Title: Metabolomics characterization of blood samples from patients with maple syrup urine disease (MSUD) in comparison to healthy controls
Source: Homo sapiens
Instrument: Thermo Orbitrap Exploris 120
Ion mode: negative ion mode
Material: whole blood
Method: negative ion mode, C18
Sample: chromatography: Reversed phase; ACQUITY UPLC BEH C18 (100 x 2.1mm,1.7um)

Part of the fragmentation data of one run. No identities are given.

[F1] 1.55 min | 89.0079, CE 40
71.0128 -> 1000; 87.0073 -> 729

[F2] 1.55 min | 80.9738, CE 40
51.5041 -> 820; 54.9810 -> 1000

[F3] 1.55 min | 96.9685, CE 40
78.9580 -> 1000; 96.9694 -> 123

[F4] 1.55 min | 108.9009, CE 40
108.9009 -> 1000

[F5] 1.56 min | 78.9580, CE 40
62.9630 -> 5; 78.9580 -> 1000

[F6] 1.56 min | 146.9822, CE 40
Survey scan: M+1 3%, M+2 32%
66.0002 -> 45; 89.0233 -> 1000; 92.9585 -> 81; 104.9594 -> 101; 120.9535 -> 230; 144.9536 -> 72

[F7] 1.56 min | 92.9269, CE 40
92.9268 -> 1000; 93.0110 -> 33

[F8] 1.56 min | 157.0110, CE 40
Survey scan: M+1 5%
78.9580 -> 224; 86.9927 -> 62; 89.0233 -> 1000; 96.9691 -> 447; 102.9875 -> 91; 125.8723 -> 146; 128.8997 -> 76; 129.0036 -> 133; 130.9827 -> 316; 138.9136 -> 95

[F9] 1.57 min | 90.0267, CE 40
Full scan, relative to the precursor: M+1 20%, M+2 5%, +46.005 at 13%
90.0267 -> 1000

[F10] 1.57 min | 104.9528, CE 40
62.6173 -> 1000; 62.6993 -> 937

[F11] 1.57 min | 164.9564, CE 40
78.9581 -> 423; 89.0235 -> 155; 92.9268 -> 53; 96.9692 -> 1000; 120.9542 -> 100; 136.9322 -> 183; 138.9284 -> 54; 147.0448 -> 88; 148.0483 -> 134; 149.9375 -> 38

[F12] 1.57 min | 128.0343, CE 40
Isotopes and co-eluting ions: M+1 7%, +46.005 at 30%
88.0391 -> 193; 111.0845 -> 75; 128.0346 -> 1000

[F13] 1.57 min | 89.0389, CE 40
71.0127 -> 994; 87.0076 -> 1000

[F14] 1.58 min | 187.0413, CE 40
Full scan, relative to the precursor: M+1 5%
78.9579 -> 152; 96.9682 -> 140; 115.0195 -> 587; 123.1262 -> 37; 125.8716 -> 69; 131.0458 -> 40; 141.8674 -> 45; 158.8340 -> 31; 187.0412 -> 1000

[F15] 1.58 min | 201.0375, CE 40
78.9587 -> 61; 89.0233 -> 1000; 129.0039 -> 99; 154.9142 -> 103; 156.9984 -> 161; 164.8355 -> 106; 201.0360 -> 70

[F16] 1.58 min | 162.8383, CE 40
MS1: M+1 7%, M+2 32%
72.0079 -> 97; 78.9583 -> 54; 89.0233 -> 138; 96.9692 -> 101; 103.0547 -> 12; 119.0490 -> 16; 136.9319 -> 29; 147.0442 -> 313; 147.0673 -> 13; 162.8384 -> 1000

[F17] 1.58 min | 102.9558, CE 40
72.0078 -> 737; 74.0237 -> 1000; 93.8634 -> 456

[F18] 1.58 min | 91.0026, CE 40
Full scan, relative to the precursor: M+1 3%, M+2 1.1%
50.2781 -> 990; 50.8930 -> 1000

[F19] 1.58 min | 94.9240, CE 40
78.9580 -> 1000; 94.9240 -> 36

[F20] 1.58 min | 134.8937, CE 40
65.0132 -> 27; 78.9580 -> 53; 92.0244 -> 1000; 93.0276 -> 43; 96.9692 -> 28; 99.9249 -> 55; 133.0150 -> 27; 134.8936 -> 782

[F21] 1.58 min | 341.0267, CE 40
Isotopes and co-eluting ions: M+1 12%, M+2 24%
96.9671 -> 51; 108.0187 -> 58; 151.0255 -> 1000; 152.0275 -> 71; 283.0686 -> 543; 284.0710 -> 52; 341.0251 -> 165

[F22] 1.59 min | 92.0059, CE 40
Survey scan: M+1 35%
57.7903 -> 1000; 81.2075 -> 917

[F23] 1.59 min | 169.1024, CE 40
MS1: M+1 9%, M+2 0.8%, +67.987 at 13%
72.0079 -> 277; 78.9581 -> 118; 96.9689 -> 169; 126.8813 -> 53; 134.8646 -> 38; 135.0300 -> 49; 152.0755 -> 1000; 152.1041 -> 46; 153.0786 -> 92; 169.1024 -> 803

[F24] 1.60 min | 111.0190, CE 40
57.4283 -> 108; 80.1238 -> 190; 80.1339 -> 112; 89.6210 -> 123; 97.3985 -> 117; 111.0190 -> 1000

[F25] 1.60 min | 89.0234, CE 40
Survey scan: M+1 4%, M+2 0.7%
71.0128 -> 24; 87.0082 -> 22; 89.0234 -> 1000

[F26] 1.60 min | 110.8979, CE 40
101.7269 -> 584; 110.8976 -> 1000

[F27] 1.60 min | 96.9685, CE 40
78.9580 -> 1000; 96.9694 -> 124

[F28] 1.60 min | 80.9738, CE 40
76.2469 -> 1000

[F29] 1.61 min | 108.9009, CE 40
54.7918 -> 614; 102.4182 -> 581; 108.9022 -> 1000

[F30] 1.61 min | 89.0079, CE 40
71.0127 -> 1000; 87.0077 -> 706
